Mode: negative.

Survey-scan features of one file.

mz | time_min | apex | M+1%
349.106 | 51.22 | 6.4e3 | -
1145.625 | 51.22 | 1.2e3 | -
416.090 | 51.42 | 1.4e4 | -
174.956 | 51.52 | 1.2e3 | -
623.241 | 51.57 | 1.7e3 | -
222.956 | 51.76 | 2.8e3 | -
1065.516 | 51.86 | 2.3e3 | 61
698.217 | 51.86 | 2.0e3 | -
380.129 | 51.95 | 3.8e3 | -
464.908 | 52.00 | 2.6e3 | -
533.217 | 52.05 | 1.2e3 | 32
416.908 | 52.10 | 1.7e3 | -
660.400 | 52.14 | 1.6e4 | -
697.295 | 52.73 | 2.2e3 | 32
555.247 | 52.88 | 1.6e3 | -
207.060 | 53.32 | 6.3e3 | -
1213.679 | 53.37 | 3.9e3 | -
866.304 | 53.37 | 1.2e3 | -
287.223 | 53.46 | 7.8e3 | 19
355.211 | 53.51 | 1.8e3 | -
1321.657 | 53.74 | 1.8e3 | -
174.052 | 53.74 | 1.7e3 | -
981.532 | 53.74 | 1.4e3 | -
710.264 | 53.84 | 1.7e3 | -
728.275 | 54.41 | 2.3e3 | -
504.311 | 54.46 | 1.9e3 | -
1106.543 | 54.55 | 2.3e3 | 56
669.247 | 54.60 | 7.2e3 | 34
623.241 | 54.60 | 6.9e3 | 34
740.294 | 54.60 | 2.0e3 | -
304.113 | 54.64 | 3.3e3 | -
588.189 | 54.64 | 2.2e3 | -
1109.543 | 54.64 | 2.1e3 | -
661.385 | 54.69 | 1.5e3 | 50
282.167 | 54.74 | 1.3e3 | -
554.303 | 54.74 | 1.2e3 | -
329.234 | 54.83 | 6.8e3 | 16
738.297 | 54.83 | 2.9e3 | -
633.324 | 54.92 | 1.2e3 | -
623.242 | 55.02 | 4.6e3 | 34
448.117 | 55.02 | 1.2e3 | -
632.320 | 55.07 | 4.5e3 | -
962.504 | 55.07 | 1.3e3 | -
739.301 | 55.07 | 1.2e3 | -
687.411 | 55.26 | 1.6e3 | -
565.336 | 55.30 | 8.5e3 | -
566.338 | 55.45 | 1.6e3 | -
406.061 | 55.59 | 1.3e3 | -
679.403 | 55.63 | 1.6e3 | -
330.980 | 55.68 | 5.3e3 | -
728.526 | 55.68 | 3.8e3 | -
394.977 | 55.68 | 3.0e3 | -
620.427 | 55.73 | 4.7e3 | -
483.274 | 55.73 | 1.6e3 | -
1078.411 | 55.88 | 1.4e3 | -
376.298 | 55.88 | 1.2e3 | -
857.522 | 55.97 | 1.3e3 | -
1319.657 | 56.02 | 2.1e3 | -
549.259 | 56.07 | 5.1e3 | -
738.510 | 56.07 | 2.8e3 | -
678.400 | 56.12 | 4.0e3 | -
462.911 | 56.16 | 5.2e3 | -
551.256 | 56.22 | 3.2e3 | 29
550.262 | 56.22 | 1.4e3 | -
375.294 | 56.27 | 5.8e3 | -
714.510 | 56.27 | 4.6e3 | -
453.272 | 56.27 | 2.0e3 | -
793.389 | 56.27 | 1.4e3 | -
827.567 | 56.27 | 1.3e3 | -
702.510 | 56.32 | 3.0e3 | -
833.522 | 56.32 | 1.2e3 | -
621.429 | 56.32 | 1.2e3 | -
619.423 | 56.37 | 1.2e4 | -
712.495 | 56.37 | 2.4e3 | -
687.580 | 56.37 | 1.3e3 | -
715.514 | 56.42 | 2.4e3 | -
473.284 | 56.50 | 2.3e3 | -
223.040 | 56.54 | 8.3e3 | -
943.318 | 56.57 | 7.8e3 | -
729.529 | 56.57 | 2.5e3 | -
267.077 | 56.64 | 5.2e3 | -
381.059 | 56.67 | 1.2e4 | -
842.492 | 56.67 | 8.6e3 | -
833.362 | 56.67 | 5.4e3 | -
511.014 | 56.67 | 5.3e3 | -
535.167 | 56.67 | 2.6e3 | -
491.029 | 56.69 | 1.1e4 | -
825.092 | 56.69 | 6.8e3 | -
684.164 | 56.69 | 5.6e3 | -
331.003 | 56.69 | 5.5e3 | -
134.035 | 56.72 | 1.7e4 | -
759.100 | 56.72 | 7.4e3 | -
680.062 | 56.72 | 6.8e3 | -
251.035 | 56.74 | 1.8e4 | -
597.062 | 56.74 | 1.5e4 | -
841.489 | 56.74 | 1.4e4 | -
1097.394 | 56.74 | 9.5e3 | 77
224.048 | 56.74 | 9.2e3 | -
265.285 | 56.74 | 8.1e3 | -
126.022 | 56.74 | 7.8e3 | -
509.017 | 56.74 | 7.4e3 | -
268.872 | 56.74 | 7.4e3 | -
635.065 | 56.74 | 5.8e3 | -
823.095 | 56.76 | 7.1e3 | -
243.518 | 56.76 | 4.3e3 | -
267.047 | 56.76 | 3.5e3 | -
195.045 | 56.79 | 9.9e3 | -
886.252 | 56.79 | 5.1e3 | -
555.023 | 56.79 | 4.0e3 | -
376.176 | 56.81 | 8.2e3 | -
267.059 | 56.84 | 4.6e3 | -
374.993 | 56.87 | 3.6e3 | -
1049.295 | 56.96 | 3.2e3 | -
649.368 | 56.96 | 2.1e3 | -
440.930 | 56.99 | 2.3e3 | -
1135.665 | 57.03 | 2.2e3 | -
572.852 | 57.03 | 1.3e3 | -
661.406 | 57.07 | 2.9e3 | -
350.918 | 57.07 | 2.3e3 | -
437.667 | 57.07 | 1.7e3 | -
438.933 | 57.11 | 1.9e3 | -
416.908 | 57.11 | 1.4e3 | -
290.944 | 57.11 | 1.3e3 | -
565.335 | 57.16 | 2.6e3 | -
568.074 | 57.20 | 5.9e3 | -
395.112 | 57.20 | 1.3e3 | -
449.151 | 57.20 | 1.2e3 | -
570.070 | 57.25 | 3.8e3 | 34
1148.703 | 57.25 | 2.6e3 | -
1052.295 | 57.39 | 1.3e3 | -
878.338 | 57.39 | 1.2e3 | -
1041.647 | 57.44 | 2.7e3 | -
867.297 | 57.44 | 1.4e3 | -
1137.664 | 57.48 | 1.2e3 | -
394.109 | 57.67 | 5.9e3 | -
1214.685 | 57.67 | 2.2e3 | -
1319.659 | 57.67 | 2.1e3 | -
264.968 | 57.67 | 1.7e3 | -
866.304 | 57.71 | 1.3e3 | -
962.503 | 57.76 | 1.2e3 | -
1213.682 | 57.80 | 3.0e3 | -
537.272 | 57.85 | 3.7e3 | -
354.938 | 57.85 | 3.1e3 | -
484.079 | 57.85 | 2.8e3 | -
478.061 | 57.90 | 2.0e3 | -
447.135 | 58.05 | 3.1e3 | 20
595.291 | 58.05 | 1.6e3 | 30
287.953 | 58.09 | 1.2e3 | -
473.283 | 58.14 | 4.0e3 | -
285.207 | 58.14 | 2.6e3 | 17
356.935 | 58.14 | 2.0e3 | -
322.124 | 58.14 | 1.2e3 | -
719.197 | 58.19 | 1.4e3 | -
639.289 | 58.24 | 3.9e3 | 29
387.287 | 58.28 | 3.5e3 | -
350.099 | 58.33 | 1.5e3 | -
622.375 | 58.47 | 1.2e3 | -
483.274 | 58.66 | 6.4e3 | 26
464.909 | 58.66 | 2.3e3 | -
380.129 | 58.71 | 3.4e3 | -
593.275 | 58.76 | 1.5e3 | 32
333.171 | 58.81 | 1.3e3 | -
615.159 | 58.81 | 1.2e3 | -
439.198 | 58.85 | 3.3e3 | -
613.163 | 58.85 | 1.3e3 | -
507.186 | 58.85 | 1.3e3 | -
349.106 | 58.90 | 5.8e3 | -
304.113 | 58.90 | 3.1e3 | -
417.094 | 58.95 | 2.1e3 | -
595.291 | 59.00 | 1.8e3 | 33
836.363 | 59.00 | 1.3e3 | -
698.217 | 59.04 | 1.8e3 | -
174.052 | 59.04 | 1.6e3 | -
668.255 | 59.09 | 2.2e3 | -
728.388 | 59.23 | 2.5e3 | 23
794.393 | 59.23 | 1.7e3 | -
299.093 | 59.23 | 1.4e3 | -
877.337 | 59.28 | 5.2e3 | -
865.302 | 59.28 | 2.8e3 | -
661.387 | 59.28 | 1.6e3 | -
523.292 | 59.32 | 8.6e3 | 34
1051.295 | 59.32 | 2.2e3 | -
1100.692 | 59.50 | 2.5e3 | -
1137.540 | 59.55 | 1.2e4 | 55
621.430 | 59.55 | 2.1e3 | -
536.288 | 59.55 | 1.8e3 | -
1320.662 | 59.59 | 1.4e3 | 120
207.060 | 59.75 | 6.5e3 | -
523.293 | 59.90 | 2.0e3 | -
595.291 | 59.90 | 1.8e3 | 34
687.411 | 59.95 | 3.2e3 | -
360.276 | 60.00 | 1.4e4 | 16
534.241 | 60.00 | 5.1e3 | 20
663.382 | 60.00 | 3.8e3 | 45
741.386 | 60.09 | 4.9e3 | 38
162.954 | 60.18 | 5.3e3 | -
207.060 | 60.23 | 6.6e3 | -
667.285 | 60.23 | 6.6e3 | 29
593.276 | 60.32 | 1.3e3 | -
1005.498 | 60.42 | 2.8e3 | -
688.415 | 60.51 | 1.3e3 | -
795.389 | 60.55 | 1.4e3 | -
793.389 | 60.60 | 2.9e3 | -
609.395 | 60.60 | 1.3e3 | -
1099.689 | 60.74 | 4.0e3 | -
222.957 | 60.78 | 3.0e3 | -
160.957 | 60.97 | 8.0e3 | 8
709.387 | 60.97 | 2.2e3 | 41
431.172 | 61.02 | 1.4e3 | -
571.291 | 61.02 | 1.3e3 | 38
444.974 | 61.06 | 9.7e3 | 9
593.408 | 61.11 | 4.3e3 | -
368.978 | 61.21 | 1.5e3 | -
207.060 | 61.30 | 6.9e3 | -
521.278 | 61.35 | 3.4e3 | -
520.218 | 61.40 | 2.0e3 | -
281.082 | 61.49 | 5.1e3 | -
721.369 | 61.58 | 1.5e4 | 33
681.301 | 61.58 | 2.5e3 | 33
789.357 | 61.58 | 1.5e3 | -
594.411 | 61.68 | 1.6e3 | 34
294.180 | 61.68 | 1.4e3 | -
478.295 | 61.86 | 4.7e3 | 26
311.223 | 61.86 | 1.3e3 | -
571.291 | 61.91 | 2.2e3 | 30
463.235 | 61.96 | 3.7e3 | -
906.520 | 61.96 | 1.6e3 | -
293.180 | 62.00 | 8.6e3 | -
724.407 | 62.00 | 2.4e3 | -
362.292 | 62.05 | 5.5e3 | -
536.256 | 62.05 | 2.2e3 | -
1145.623 | 62.05 | 1.3e3 | -
539.320 | 62.05 | 1.3e3 | -
829.326 | 62.14 | 2.5e3 | -
443.282 | 62.14 | 1.7e3 | -
589.265 | 62.14 | 1.6e3 | 41
922.566 | 62.14 | 1.4e3 | -
160.957 | 62.18 | 7.5e3 | 12
593.275 | 62.18 | 7.2e3 | 24
538.317 | 62.18 | 4.3e3 | -
905.517 | 62.22 | 3.5e3 | -
595.292 | 62.31 | 4.1e3 | 32
724.408 | 62.41 | 1.8e3 | -
553.253 | 62.46 | 2.2e3 | -
714.396 | 62.46 | 1.3e3 | -
721.368 | 62.50 | 5.1e3 | 40
507.389 | 62.50 | 3.4e3 | 23
174.052 | 62.50 | 1.3e3 | -
160.957 | 62.54 | 8.0e3 | -
1007.426 | 62.54 | 1.4e3 | -
1011.309 | 62.54 | 1.2e3 | -
713.392 | 62.59 | 3.4e3 | -
219.966 | 62.59 | 2.1e3 | -
395.245 | 62.59 | 1.3e3 | -
507.298 | 62.82 | 1.6e4 | 27
520.294 | 62.82 | 2.2e3 | -
817.277 | 62.87 | 1.4e3 | -
749.289 | 62.92 | 9.0e3 | 30
855.268 | 62.92 | 7.9e3 | 38
340.651 | 62.92 | 4.4e3 | 29
671.272 | 62.92 | 3.2e3 | -
984.410 | 62.92 | 2.1e3 | -
227.102 | 62.92 | 2.0e3 | -
571.292 | 62.92 | 1.8e3 | -
518.255 | 62.92 | 1.6e3 | -
595.292 | 63.06 | 4.1e3 | 32
938.568 | 63.19 | 1.4e3 | -
1002.532 | 63.24 | 1.6e3 | -
636.428 | 63.24 | 1.5e3 | -
507.298 | 63.32 | 4.6e3 | -
449.256 | 63.42 | 3.4e3 | -
462.251 | 63.42 | 1.8e3 | -
162.954 | 63.52 | 5.5e3 | -
931.534 | 63.52 | 2.2e3 | -
834.528 | 63.56 | 3.4e3 | -
552.260 | 63.56 | 3.2e3 | -
542.252 | 63.56 | 3.0e3 | -
1067.573 | 63.56 | 2.3e3 | 53
277.218 | 63.56 | 2.2e3 | -
705.592 | 63.56 | 1.5e3 | -
830.330 | 63.56 | 1.2e3 | -
549.260 | 63.65 | 1.6e4 | -
417.230 | 63.65 | 5.0e3 | -
1063.541 | 63.79 | 1.2e3 | -
821.547 | 63.84 | 4.2e3 | -
858.528 | 63.84 | 3.2e3 | -
1026.637 | 63.84 | 1.7e3 | -
791.501 | 63.84 | 1.5e3 | 48
932.536 | 63.84 | 1.3e3 | -
728.277 | 63.88 | 3.0e3 | -
594.380 | 63.97 | 1.2e3 | -
551.257 | 64.02 | 1.0e4 | -
549.106 | 64.11 | 2.5e3 | -
1068.813 | 64.11 | 1.3e3 | -
804.511 | 64.15 | 3.1e3 | -
1025.634 | 64.15 | 2.4e3 | -
431.185 | 64.15 | 1.3e3 | -
833.524 | 64.20 | 8.1e3 | -
857.524 | 64.20 | 5.3e3 | -
822.556 | 64.20 | 1.6e3 | -
483.275 | 64.24 | 3.0e3 | 26
851.521 | 64.24 | 1.5e3 | -
1320.666 | 64.24 | 1.2e3 | -
474.265 | 64.44 | 9.6e3 | 23
160.957 | 64.49 | 7.3e3 | -
679.404 | 64.54 | 5.6e3 | -
550.263 | 64.54 | 4.5e3 | -
740.519 | 64.54 | 2.6e3 | -
885.562 | 64.54 | 1.3e3 | 39
623.280 | 64.58 | 1.3e3 | -
781.420 | 64.58 | 1.2e3 | 49
780.485 | 64.63 | 2.3e3 | -
950.498 | 64.63 | 1.3e3 | -
799.430 | 64.63 | 1.3e3 | -
1065.559 | 64.77 | 1.3e4 | 52
1133.549 | 64.77 | 1.2e3 | -
969.572 | 64.82 | 1.2e3 | -
678.401 | 64.91 | 1.3e4 | -
922.485 | 64.91 | 1.4e3 | -
447.240 | 64.96 | 6.0e3 | -
771.504 | 64.96 | 1.4e3 | -
430.975 | 65.00 | 1.6e4 | 10
494.971 | 65.00 | 6.6e3 | -
948.500 | 65.00 | 1.7e3 | -
757.435 | 65.04 | 1.4e3 | 62
801.554 | 65.09 | 1.9e3 | -
806.500 | 65.13 | 2.5e3 | -
904.562 | 65.13 | 1.2e3 | -
459.205 | 65.28 | 3.6e3 | -
789.505 | 65.32 | 3.4e3 | 45
729.389 | 65.37 | 2.7e3 | 33
573.271 | 65.37 | 2.1e3 | -
725.255 | 65.37 | 1.5e3 | -
187.648 | 65.37 | 1.2e3 | -
610.376 | 65.60 | 1.2e3 | -
595.292 | 65.70 | 1.8e4 | 27
663.281 | 65.70 | 1.6e3 | -
571.292 | 65.79 | 2.5e3 | -
535.294 | 65.83 | 3.1e3 | 28
987.634 | 65.88 | 4.2e3 | -
469.222 | 65.88 | 2.6e3 | 37
934.487 | 65.88 | 2.0e3 | -
364.266 | 65.88 | 1.7e3 | -
872.534 | 65.88 | 1.7e3 | -
805.518 | 65.88 | 1.6e3 | -
938.568 | 65.88 | 1.3e3 | -
828.573 | 65.92 | 3.5e3 | -
824.548 | 65.92 | 2.6e3 | 52
663.451 | 65.92 | 2.2e3 | 53
1032.813 | 65.92 | 2.2e3 | -
711.377 | 65.92 | 1.8e3 | 45
694.437 | 65.92 | 1.2e3 | -
704.518 | 65.96 | 2.3e3 | -
693.454 | 65.96 | 1.9e3 | -
1000.534 | 65.96 | 1.8e3 | -
933.512 | 66.01 | 6.9e3 | -
716.518 | 66.01 | 4.8e3 | -
800.550 | 66.01 | 4.1e3 | -
796.516 | 66.01 | 3.6e3 | -
1043.801 | 66.01 | 1.2e3 | -
770.500 | 66.05 | 2.4e3 | -
1033.815 | 66.05 | 1.6e3 | -
160.957 | 66.10 | 7.2e3 | -
988.638 | 66.19 | 1.9e3 | -
454.277 | 66.19 | 1.8e3 | -
449.314 | 66.33 | 5.3e3 | -
934.487 | 66.38 | 1.9e3 | -
720.451 | 66.38 | 1.3e3 | -
446.257 | 66.42 | 5.7e3 | 35
520.271 | 66.42 | 5.4e3 | -
605.410 | 66.42 | 2.3e3 | 34
1156.867 | 66.42 | 1.8e3 | -
433.262 | 66.63 | 9.4e3 | 21
509.291 | 66.68 | 3.0e3 | -
629.235 | 66.68 | 1.4e3 | -
571.292 | 66.79 | 2.9e3 | 25
544.269 | 66.87 | 1.5e4 | 23
279.234 | 66.87 | 1.1e4 | 18
238.140 | 66.87 | 5.1e3 | 20
718.235 | 66.87 | 4.0e3 | 32
696.253 | 66.87 | 2.6e3 | 34
612.257 | 66.87 | 2.5e3 | -
158.761 | 66.87 | 2.5e3 | -
825.395 | 66.87 | 2.2e3 | 32
806.580 | 66.87 | 1.9e3 | 53
953.574 | 66.87 | 1.8e3 | -
446.257 | 66.96 | 5.7e3 | 25
453.273 | 67.01 | 9.7e3 | -
433.262 | 67.17 | 4.9e3 | -
559.316 | 67.21 | 5.0e3 | 29
703.515 | 67.37 | 1.0e4 | -
1045.815 | 67.37 | 3.5e3 | -
894.554 | 67.37 | 3.3e3 | -
1088.806 | 67.37 | 2.9e3 | -
783.505 | 67.37 | 2.4e3 | -
771.451 | 67.37 | 1.5e3 | -
818.523 | 67.37 | 1.4e3 | -
865.514 | 67.37 | 1.3e3 | -
862.487 | 67.37 | 1.2e3 | -
435.254 | 67.41 | 1.6e3 | -
